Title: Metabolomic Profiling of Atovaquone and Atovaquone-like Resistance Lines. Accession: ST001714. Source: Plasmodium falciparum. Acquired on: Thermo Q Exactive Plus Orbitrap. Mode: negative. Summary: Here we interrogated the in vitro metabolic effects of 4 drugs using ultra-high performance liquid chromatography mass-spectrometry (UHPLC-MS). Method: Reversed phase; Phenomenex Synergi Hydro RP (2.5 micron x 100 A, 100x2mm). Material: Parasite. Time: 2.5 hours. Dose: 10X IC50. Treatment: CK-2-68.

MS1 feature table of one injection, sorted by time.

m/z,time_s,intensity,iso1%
168.914,471,1.2e5,-
180.033,471,1.0e5,-
225.034,471,1.0e5,-
222.969,471,1.0e5,-
198.017,471,9.1e4,-
181.030,472,2.1e5,-
387.045,472,9.2e4,-
180.007,472,1.4e5,-
218.067,473,2.6e5,-
129.032,473,2.1e5,-
257.078,473,4.2e5,9
226.012,474,6.5e5,6
240.049,474,2.7e5,-
286.024,474,1.0e5,-
185.994,475,6.5e5,6
210.038,475,6.5e5,7
326.989,475,2.2e5,-
423.030,475,1.7e5,15
128.021,475,1.7e5,-
247.994,475,1.6e5,-
128.045,475,1.1e5,-
128.052,475,9.8e4,-
128.020,475,1.3e5,-
265.169,476,2.1e5,-
286.970,476,1.5e5,-
127.017,476,1.1e5,-
257.004,476,1.1e5,-
119.035,476,4.8e5,-
284.155,476,3.1e5,-
85.008,476,2.2e5,-
286.152,476,1.9e5,-
149.045,476,1.6e5,-
154.015,476,1.3e5,-
133.014,476,1.2e5,-
248.142,476,9.7e4,-
192.958,477,4.9e5,-
300.049,477,4.7e5,8
319.044,477,3.9e5,9
287.052,477,3.2e5,10
157.012,477,2.6e5,-
156.991,477,2.2e5,-
155.011,477,1.8e5,-
194.956,477,1.5e5,-
311.015,477,1.3e5,-
210.090,477,1.3e5,-
272.155,477,1.3e5,-
111.004,477,1.2e5,-
139.038,477,1.1e5,-
208.075,477,1.1e5,-
131.010,477,9.5e4,-
274.152,477,9.4e4,-
208.983,478,1.8e5,-
147.030,479,1.1e5,-
264.137,481,9.8e4,-
248.975,481,9.4e4,-
168.944,481,4.1e5,-
146.962,481,3.1e5,-
246.978,481,3.0e5,-
201.017,481,2.8e5,-
170.941,481,1.3e5,-
147.030,481,1.3e5,-
139.017,481,9.7e4,-
148.959,481,9.1e4,-
222.978,481,9.1e4,-
192.988,482,5.4e5,-
290.044,482,3.8e5,10
370.010,482,2.7e5,13
432.010,482,2.5e5,11
208.962,482,2.5e5,-
345.276,482,1.9e5,-
669.074,482,1.2e5,27
416.036,482,1.2e5,-
230.944,482,1.1e5,-
154.992,482,1.1e5,-
226.145,483,2.4e5,-
129.015,483,1.2e5,-
267.066,484,3.8e5,8
239.059,484,2.7e5,9
211.074,484,4.6e5,9
285.086,484,2.4e5,15
301.059,484,1.8e5,-
261.041,484,1.1e5,-
186.966,486,2.4e5,-
271.037,486,1.4e5,-
140.977,486,9.8e4,-
153.015,487,1.4e5,-
213.071,487,1.6e5,-
109.008,487,1.4e5,-
215.054,488,1.9e5,-
119.032,488,1.5e5,16
151.038,488,1.4e5,-
160.999,489,5.9e5,6
254.959,489,2.3e5,-
152.019,489,1.1e5,-
198.976,489,1.1e5,-
164.957,490,1.9e5,-
195.043,490,1.4e5,-
102.957,490,1.1e5,-
267.046,491,1.7e5,-
253.030,491,1.4e5,-
114.896,492,3.0e5,-
116.894,492,2.9e5,-
305.023,492,2.1e5,-
180.842,492,1.2e5,-
118.891,492,1.0e5,-
265.050,493,3.4e5,10
178.844,493,1.1e5,-
162.920,493,9.4e4,-
160.922,493,9.1e4,-
327.020,493,3.7e5,11
283.070,493,3.1e5,-
285.067,493,9.3e4,-
299.006,494,6.6e5,-
260.976,494,1.6e5,-
381.009,494,9.1e4,-
289.033,495,5.7e5,-
149.043,495,2.4e5,-
145.087,495,2.4e5,-
125.023,495,1.2e5,-
329.097,495,9.5e4,-
202.987,495,5.7e5,-
209.004,495,3.0e5,-
284.990,496,1.4e5,-
196.092,496,5.5e5,10
155.071,496,2.3e5,-
205.983,496,2.2e5,-
237.091,496,1.3e5,-
181.009,496,9.6e4,-
341.025,496,9.5e4,-
143.071,497,1.3e5,-
251.071,498,3.4e5,10
157.087,498,2.1e5,-
229.156,498,1.4e5,-
175.097,498,1.1e5,-
135.045,499,1.8e5,-
366.032,499,9.8e4,-
253.060,499,3.1e5,-
426.035,499,2.5e5,14
364.035,499,2.1e5,-
187.072,499,1.2e5,-
566.106,499,1.2e5,-
280.079,500,1.0e5,-
255.057,500,9.5e4,-
309.075,501,4.1e5,7
307.075,501,6.9e5,-
272.089,502,3.0e5,13
342.053,502,1.3e5,-
651.107,502,1.2e5,26
491.085,503,2.7e5,16
406.002,503,1.6e5,-
711.138,503,1.4e5,24
405.057,503,1.3e5,20
410.062,504,1.5e5,21
404.045,505,3.8e5,-
128.035,506,2.7e5,-
145.050,508,1.5e5,-
215.054,508,1.3e5,-
222.999,510,1.8e5,-
215.033,510,2.7e5,-
205.983,510,2.1e5,-
149.043,510,2.0e5,-
156.925,511,1.4e5,-
157.012,513,1.6e5,-
322.045,514,3.3e5,10
195.099,514,1.5e5,-
125.003,514,1.0e5,-
229.012,515,7.2e5,6
116.972,515,6.6e5,-
118.969,515,2.4e5,-
112.986,515,2.4e5,-
92.928,515,1.2e5,-
202.987,516,5.9e5,-
160.999,516,4.9e5,5
209.004,516,3.6e5,-
254.959,516,2.0e5,-
229.069,516,1.9e5,-
260.976,516,1.8e5,-
164.957,516,1.6e5,-
253.031,516,1.4e5,-
235.119,516,1.2e5,-
195.043,516,9.9e4,-
192.958,517,2.1e5,-
160.935,517,1.6e5,-
171.103,517,1.3e5,-
224.023,517,1.1e5,27
174.947,517,9.2e4,-
381.009,518,1.4e5,-
161.045,518,1.4e5,-
186.046,519,1.3e5,-
267.065,519,3.1e5,8
181.009,519,2.5e5,-
267.046,519,2.4e5,9
281.081,519,1.4e5,-
141.000,519,9.5e4,-
119.947,523,4.0e5,-
121.944,523,1.4e5,-
181.947,524,4.0e5,-
174.002,524,3.5e5,-
225.994,524,2.3e5,-
129.976,525,2.0e5,-
97.965,525,1.9e5,-
219.977,525,6.8e5,4
161.914,525,6.1e5,-
159.965,525,3.8e5,-
326.193,525,3.0e5,13
222.952,525,1.8e5,-
225.927,525,1.4e5,-
254.136,525,1.0e5,-
231.943,525,9.4e4,-
243.899,526,2.0e5,-
301.981,527,1.4e5,-
181.027,530,3.9e5,-
215.029,530,1.7e5,-
88.040,531,3.7e5,-
212.054,531,3.3e5,7
129.092,534,9.3e4,-
111.020,534,4.7e5,5
160.999,534,3.2e5,-
180.088,534,2.7e5,-
344.102,534,9.9e4,-
390.128,535,9.5e4,21
284.990,537,1.6e5,-
116.972,537,4.5e5,-
156.991,537,3.4e5,-
104.043,537,2.8e5,-
219.087,537,1.4e5,-
149.061,537,1.4e5,-
121.031,537,1.2e5,-
149.043,537,1.0e5,-
186.966,537,1.0e5,-
122.033,537,9.2e4,-
157.123,538,2.9e5,-
160.935,538,2.3e5,-
260.976,538,1.6e5,-
171.139,538,1.6e5,-
148.061,538,2.1e5,-
162.996,538,1.1e5,-
211.074,538,1.0e5,-
291.007,538,9.3e4,-
102.020,539,9.0e4,-
273.038,540,5.1e5,8
169.048,540,3.5e5,-
305.023,540,2.8e5,-
267.046,540,2.5e5,-
229.069,540,2.1e5,-
245.034,540,1.1e5,-
174.992,541,2.4e5,-
118.969,541,1.6e5,-
143.021,541,2.1e5,-
127.040,541,1.8e5,-
100.934,542,3.8e5,-
181.009,542,3.2e5,-
157.048,542,1.2e5,-
143.032,542,1.2e5,-
115.921,543,5.7e5,-
110.976,543,5.7e5,-
113.022,543,2.6e5,-
141.092,543,2.4e5,-
256.996,543,1.2e5,-
155.032,543,9.5e4,-
99.006,544,2.3e5,-
262.166,544,1.1e5,17
85.029,545,1.2e5,-
219.143,546,4.7e5,-
162.077,546,2.6e5,-
300.135,546,2.1e5,15
204.124,546,4.0e5,-
117.929,546,1.8e5,-
250.994,547,2.8e5,-
94.981,547,1.3e5,-
176.002,548,9.8e4,-
173.045,549,1.5e5,-
115.040,549,6.9e5,6
250.058,549,1.7e5,10
197.043,549,1.2e5,-
190.994,549,1.1e5,-
154.996,551,3.3e5,10
251.051,551,1.2e5,-
199.022,551,1.2e5,-
144.967,551,3.5e5,-
251.015,551,2.5e5,9
244.998,551,2.3e5,9
146.964,551,1.1e5,-
197.007,552,6.5e5,6
213.038,552,5.6e5,9
171.986,552,3.1e5,-
206.968,552,2.4e5,-
267.066,552,1.7e5,-
246.135,552,1.5e5,-
601.078,559,1.4e5,57
760.079,559,1.4e5,-
698.079,559,1.0e5,31
744.105,559,2.1e5,-
540.031,561,2.2e5,17
364.119,568,1.1e5,16
222.999,568,1.2e5,-
194.095,569,6.8e5,9
178.973,569,6.6e5,3
171.028,569,5.0e5,6
211.011,569,4.2e5,8
204.124,569,3.2e5,10
174.993,569,2.6e5,-
156.991,569,2.5e5,-
209.005,569,2.4e5,-
229.012,569,2.2e5,-
469.064,569,1.5e5,13
134.895,569,1.4e5,-
101.024,569,1.4e5,-
143.108,569,1.3e5,-
157.048,569,1.2e5,-
100.934,570,3.8e5,-
188.018,570,1.4e5,-
229.069,570,1.2e5,-
143.032,570,1.1e5,-
154.928,570,9.8e4,-
115.076,570,9.6e4,-
143.991,570,3.1e5,-
181.010,570,3.0e5,-
113.022,570,2.9e5,-
116.972,570,2.5e5,-
160.999,570,1.7e5,-
260.976,570,1.0e5,-
118.969,570,9.4e4,-
146.966,571,9.1e4,-
306.050,576,1.2e5,-
320.093,576,2.6e5,12
161.046,583,1.1e5,-
144.030,586,1.9e5,-
148.007,597,1.9e5,-
227.054,600,1.1e5,-
205.029,602,2.6e5,7
245.114,602,2.1e5,12
213.018,610,2.5e5,-
373.308,612,3.0e5,-
313.081,617,4.2e5,-
267.096,617,2.3e5,12
426.164,619,1.2e5,21
276.199,622,4.6e5,-
372.171,622,3.9e5,-
282.169,622,1.5e5,-
133.051,622,1.2e5,-
306.229,623,1.6e5,-
275.203,623,1.1e5,-
378.188,624,2.5e5,-
310.170,624,3.6e5,14
297.188,624,2.4e5,-
216.188,624,1.2e5,-
451.352,624,1.0e5,-
454.174,625,9.6e4,19
340.211,625,9.4e4,-
429.370,626,1.7e5,26
298.164,626,9.9e4,-
274.203,629,3.1e5,13
485.135,631,1.6e5,22
305.023,632,2.7e5,-
189.008,632,2.4e5,-
170.082,632,1.4e5,8
384.033,636,1.8e5,14
369.022,638,6.0e5,10
695.088,638,2.2e5,20
348.038,638,1.2e5,-
445.017,638,1.2e5,-
710.099,638,1.2e5,20
445.008,639,9.1e4,17
171.066,641,9.1e4,-
259.130,641,2.3e5,12
352.065,642,1.8e5,12
256.996,642,1.4e5,-
267.046,644,1.6e5,-
263.013,644,9.2e4,-
199.059,646,4.3e5,8
352.159,647,1.9e5,13
646.108,647,9.1e4,19
209.059,647,9.1e4,-
219.087,648,1.8e5,-
131.071,648,1.4e5,-
265.169,648,1.3e5,16
114.093,649,2.0e5,-
177.077,649,1.6e5,-
289.214,649,4.5e5,14
213.038,649,2.0e5,-
145.051,650,3.6e5,8
127.040,650,2.6e5,-
131.035,650,9.8e4,-
423.153,651,2.2e5,17
127.077,651,1.1e5,-
229.012,651,1.9e5,-
114.934,651,9.1e4,-
199.001,652,3.6e5,-
117.929,652,2.2e5,8
285.255,652,1.9e5,16
159.939,652,1.7e5,-
131.944,652,1.4e5,-
158.527,652,1.2e5,33
342.229,652,1.0e5,-
635.124,652,3.3e5,20
505.167,652,2.6e5,19
801.251,652,1.8e5,42
136.077,652,1.4e5,-
344.245,652,1.1e5,-
